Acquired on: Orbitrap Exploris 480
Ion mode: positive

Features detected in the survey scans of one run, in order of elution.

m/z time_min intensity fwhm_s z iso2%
319.136 0.13 7.5e4 6 - -
310.212 0.13 5.4e4 6 - -
336.227 0.15 7.2e4 6 - -
343.259 0.15 6.1e4 7 - -
339.053 0.15 4.6e4 6 - -
322.223 0.15 3.7e4 5 - -
300.013 0.17 4.7e4 6 - -
347.293 0.17 4.6e4 5 - -
328.181 0.18 5.0e4 6 - -
312.241 0.18 4.2e4 5 - -
339.195 0.18 4.0e4 4 - -
430.341 0.39 3.1e4 9 - -
405.209 0.40 5.6e4 9 - -
416.286 0.40 3.9e4 9 - -
436.346 0.40 3.0e4 9 - -
419.373 0.40 2.6e4 8 - -
422.268 0.40 2.2e4 9 - -
428.954 0.40 2.1e4 7 - -
401.288 0.42 7.5e4 9 - -
421.182 0.42 5.9e4 9 - -
426.381 0.42 4.9e4 9 - -
442.192 0.42 4.1e4 9 - -
447.225 0.42 3.7e4 9 - -
424.239 0.42 3.5e4 5 - -
433.220 0.42 3.2e4 9 - -
423.402 0.42 3.2e4 9 - -
437.304 0.42 3.0e4 8 - -
429.114 0.42 3.0e4 9 - -
405.371 0.42 2.7e4 9 - -
404.911 0.42 1.7e4 6 - -
414.430 0.43 5.2e4 9 - -
410.185 0.43 5.0e4 9 - -
441.372 0.43 4.8e4 9 - -
427.339 0.43 4.1e4 9 - -
445.313 0.43 3.9e4 9 - -
410.232 0.43 3.8e4 9 - -
435.365 0.43 3.2e4 9 - -
441.334 0.43 3.2e4 9 - -
415.250 0.43 2.7e4 4 - -
435.197 0.43 2.5e4 4 - -
424.067 0.43 2.3e4 8 - -
440.446 0.43 2.2e4 6 - -
417.350 0.43 2.1e4 9 - -
431.086 0.43 1.6e4 8 - -
412.950 0.44 2.7e4 9 - -
409.366 0.44 2.7e4 9 - -
437.154 0.44 2.6e4 7 - -
433.294 0.44 2.5e4 6 - -
430.213 0.44 2.2e4 3 - -
439.414 0.44 2.1e4 9 - -
413.378 0.44 2.0e4 5 - -
405.226 0.45 7.0e4 9 - -
431.325 0.45 6.0e4 9 - -
425.399 0.45 5.5e4 9 - -
438.239 0.45 4.7e4 9 - -
430.302 0.45 4.3e4 9 - -
403.397 0.45 3.3e4 9 - -
443.388 0.45 2.8e4 9 - -
438.503 0.46 5.4e4 9 - -
403.202 0.46 4.4e4 9 - -
408.341 0.46 3.6e4 9 - -
445.120 0.46 3.3e4 9 - -
416.373 0.46 2.6e4 9 - -
444.317 0.46 2.6e4 9 - -
406.250 0.48 5.4e4 9 - -
425.304 0.48 5.2e4 9 - -
418.221 0.48 4.3e4 6 - -
433.366 0.48 4.0e4 9 - -
445.368 0.48 3.7e4 9 - -
406.272 0.48 3.6e4 9 - -
447.257 0.48 3.5e4 9 - -
417.284 0.48 3.4e4 9 - -
448.377 0.48 3.3e4 9 - -
418.389 0.48 3.1e4 9 - -
449.324 0.48 3.0e4 9 - -
416.328 0.48 2.8e4 9 - -
404.024 0.48 2.8e4 9 - -
441.412 0.48 2.1e4 8 - -
427.287 0.49 7.4e4 4 - -
435.235 0.49 6.5e4 9 - -
409.232 0.49 6.3e4 9 - -
414.178 0.49 6.0e4 9 - -
411.094 0.49 5.1e4 9 - -
403.026 0.49 5.0e4 9 - -
414.184 0.49 4.0e4 9 - -
433.330 0.49 3.8e4 9 - -
447.170 0.49 3.6e4 9 - -
444.280 0.49 3.3e4 9 - -
405.188 0.49 3.2e4 9 - -
403.378 0.49 3.0e4 9 - -
449.253 0.49 2.8e4 9 - -
415.037 0.49 2.7e4 8 - -
402.375 0.49 2.7e4 8 - -
405.022 0.49 2.7e4 9 - -
441.336 0.49 2.6e4 7 - -
428.426 0.49 2.5e4 7 - -
445.276 0.49 2.2e4 5 - -
401.227 0.50 6.2e4 9 1 -
420.280 0.50 6.1e4 9 - -
429.088 0.50 5.7e4 9 - -
435.309 0.50 5.1e4 9 - -
443.165 0.50 4.0e4 4 - -
425.008 0.50 2.8e4 9 - -
410.472 0.50 2.7e4 8 - -
432.179 0.50 2.6e4 9 - -
412.379 0.50 2.5e4 9 - -
445.101 0.50 2.4e4 9 - -
422.287 0.51 7.5e4 9 - -
433.005 0.51 6.8e4 9 - -
404.350 0.51 6.6e4 9 - -
433.241 0.51 6.3e4 9 - -
405.262 0.51 5.4e4 9 - -
439.141 0.51 5.3e4 9 - -
429.260 0.51 5.3e4 6 - -
413.304 0.51 5.2e4 9 - -
415.175 0.51 4.7e4 9 - -
424.342 0.51 4.2e4 8 - -
410.260 0.51 4.0e4 9 - -
439.038 0.51 3.9e4 9 - -
415.254 0.51 3.7e4 7 - -
427.194 0.51 3.6e4 9 - -
430.374 0.51 3.3e4 9 - -
445.340 0.51 3.2e4 9 - -
435.197 0.51 3.1e4 3 - -
429.211 0.51 3.0e4 9 - -
430.089 0.51 2.9e4 9 - -
420.179 0.51 2.7e4 9 - -
426.431 0.51 2.1e4 5 - -
432.280 0.52 7.5e4 9 - -
422.225 0.52 5.8e4 4 - -
423.271 0.52 5.4e4 9 - -
415.323 0.52 4.5e4 9 - -
433.278 0.52 4.3e4 9 - -
444.421 0.52 4.1e4 9 - -
438.380 0.52 2.9e4 9 - -
451.303 0.56 7.6e4 9 - -
477.248 0.56 5.3e4 9 - -
468.541 0.56 3.5e4 9 - -
497.896 0.56 2.6e4 9 - -
457.036 0.56 2.3e4 8 - -
462.207 0.57 5.1e4 9 - -
465.317 0.57 4.6e4 9 - -
481.517 0.57 4.4e4 9 - -
465.466 0.57 4.3e4 9 - -
493.404 0.57 4.0e4 9 - -
470.315 0.57 3.1e4 9 - -
492.376 0.57 2.5e4 6 - -
490.389 0.57 2.4e4 9 - -
499.891 0.57 2.4e4 9 - -
453.280 0.58 7.2e4 9 - -
460.183 0.58 5.5e4 9 - -
464.923 0.58 4.3e4 9 - -
452.519 0.58 4.0e4 9 - -
467.099 0.58 3.2e4 9 - -
477.466 0.58 3.1e4 9 - -
498.181 0.58 2.7e4 9 - -
467.315 0.58 2.7e4 7 - -
485.234 0.58 2.2e4 9 - -
497.383 0.58 2.2e4 8 - -
457.202 0.58 2.1e4 7 - -
454.821 0.58 1.9e4 6 - -
451.211 0.59 4.8e4 6 - -
459.327 0.59 4.4e4 9 - -
491.947 0.59 3.9e4 9 - -
498.344 0.59 3.2e4 9 - -
461.936 0.59 3.2e4 9 - -
490.865 0.59 2.3e4 9 - -
492.430 0.59 2.1e4 7 - -
487.912 0.59 2.1e4 7 - -
494.249 0.59 2.0e4 9 - -
497.448 0.59 2.0e4 6 - -
468.910 0.59 2.0e4 8 - -
492.325 0.59 2.0e4 9 - -
487.210 0.61 7.3e4 9 - -
487.279 0.61 6.2e4 9 - -
456.370 0.61 4.8e4 9 - -
458.231 0.61 4.5e4 9 - -
477.872 0.61 2.3e4 9 - -
478.534 0.61 2.1e4 9 - -
454.239 0.61 1.8e4 6 - -
481.401 0.62 7.7e4 9 - -
495.239 0.62 6.3e4 9 - -
498.478 0.62 6.3e4 9 1 -
476.409 0.62 6.2e4 9 - -
471.365 0.62 6.0e4 9 - -
473.256 0.62 5.2e4 9 - -
454.283 0.62 4.9e4 9 - -
466.250 0.62 4.7e4 9 - -
452.282 0.62 4.4e4 9 - -
453.244 0.62 4.3e4 9 - -
460.254 0.62 4.0e4 9 - -
497.217 0.62 3.7e4 9 1 -
461.154 0.62 3.7e4 9 - -
484.182 0.62 3.6e4 9 - -
491.191 0.62 3.3e4 9 - -
470.421 0.62 3.3e4 9 - -
487.110 0.62 3.2e4 9 - -
472.365 0.62 3.1e4 9 - -
465.952 0.62 3.1e4 9 - -
499.449 0.62 2.9e4 9 - -
